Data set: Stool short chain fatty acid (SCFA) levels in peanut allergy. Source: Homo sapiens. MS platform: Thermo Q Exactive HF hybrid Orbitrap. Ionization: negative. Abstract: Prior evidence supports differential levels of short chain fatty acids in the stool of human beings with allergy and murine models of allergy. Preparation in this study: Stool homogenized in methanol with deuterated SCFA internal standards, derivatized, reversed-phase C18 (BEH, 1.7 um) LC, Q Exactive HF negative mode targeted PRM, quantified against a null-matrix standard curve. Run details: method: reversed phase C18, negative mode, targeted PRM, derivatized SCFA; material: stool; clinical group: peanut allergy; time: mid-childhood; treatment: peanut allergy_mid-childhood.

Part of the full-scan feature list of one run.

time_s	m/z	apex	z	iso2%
353	279.0848	2.3e4	-	-
353	186.0414	2.3e4	-	-
353	268.1053	2.2e4	-	-
353	238.0732	2.2e4	-	-
353	299.1263	2.2e4	-	-
353	161.0548	2.2e4	-	-
353	269.0894	2.1e4	-	-
353	215.1046	2.1e4	-	-
353	228.0524	2.1e4	-	-
353	163.0697	2.1e4	-	-
353	194.0759	2.0e4	-	-
353	194.0931	2.0e4	-	-
353	233.9845	1.9e4	-	-
353	342.1322	1.9e4	-	-
353	213.0705	1.9e4	-	-
353	180.0519	1.7e4	-	-
353	297.0008	4.4e4	-	-
353	194.1045	2.3e4	-	-
353	191.9296	2.2e4	-	-
353	204.9342	2.1e4	-	-
353	331.9698	2.1e4	-	-
353	429.1205	2.1e4	-	-
354	232.0306	3.5e4	-	-
354	323.9379	3.0e4	-	-
354	281.1084	2.5e4	-	-
354	343.0065	2.3e4	-	-
354	299.0011	4.3e4	-	-
354	295.0528	4.0e4	-	-
354	395.1593	2.3e4	-	-
354	266.8826	2.0e4	-	-
354	227.9665	1.7e4	-	-
354	189.9232	1.6e4	-	-
354	246.9420	2.3e4	-	-
354	173.0227	1.3e4	-	-
354	272.1155	1.9e4	-	-
355	178.0250	3.7e4	-	-
355	187.0734	2.4e4	-	-
355	171.9570	2.1e4	-	-
355	226.9945	2.0e4	-	-
355	161.0556	1.9e4	-	-
355	217.0494	1.6e4	-	-
355	209.9349	1.3e4	-	-
355	256.0840	4.3e4	-	-
355	284.0893	3.8e4	-	-
355	252.1101	2.5e4	-	-
355	243.0886	2.4e4	-	-
355	245.1155	2.2e4	-	-
355	280.0953	2.1e4	-	-
355	307.1162	2.1e4	-	-
355	286.0947	2.0e4	-	-
355	195.0538	2.0e4	-	-
355	162.0494	2.0e4	-	-
355	180.0601	2.0e4	-	-
355	339.1324	1.9e4	-	-
355	200.0826	1.9e4	-	-
355	210.0627	1.9e4	-	-
355	286.0875	1.8e4	-	-
355	251.1050	1.8e4	-	-
355	221.0788	1.8e4	-	-
355	244.0948	1.8e4	-	-
355	228.9633	1.6e4	-	-
355	342.1322	1.6e4	-	-
355	289.1056	4.3e4	-	-
355	242.0682	3.9e4	-	-
355	283.0951	3.8e4	-	-
355	222.0993	3.6e4	-	-
355	174.0301	3.4e4	-	-
355	269.0795	2.8e4	-	-
355	187.0719	2.4e4	-	-
355	205.8667	2.3e4	-	-
355	211.0621	2.2e4	-	-
355	299.0899	2.2e4	-	-
355	304.1165	2.0e4	-	-
355	186.0435	1.9e4	-	-
355	224.0866	1.9e4	-	-
355	167.0647	1.9e4	-	-
355	190.0809	1.8e4	-	-
355	241.0497	1.8e4	-	-
355	215.0337	1.8e4	-	-
355	331.1163	1.8e4	-	-
355	267.1102	1.7e4	-	-
355	228.0624	1.4e4	-	-
355	182.9209	2.6e4	-	-
355	222.0880	2.4e4	-	-
355	308.1001	2.1e4	-	-
355	303.9955	2.0e4	-	-
355	192.0603	1.9e4	-	-
355	326.1373	1.7e4	-	-
355	241.0103	1.5e4	-	-
356	163.9073	2.9e4	-	-
356	182.8994	1.5e4	-	-
356	190.8878	1.3e4	-	-
356	183.0881	1.7e4	-	-
356	305.0641	2.0e4	-	-
356	245.1155	1.4e4	-	-
357	212.9825	1.9e4	-	-
357	180.0601	1.7e4	-	-
357	176.0934	1.4e4	-	-
357	237.9301	2.7e4	-	-
357	265.1055	1.6e4	-	-
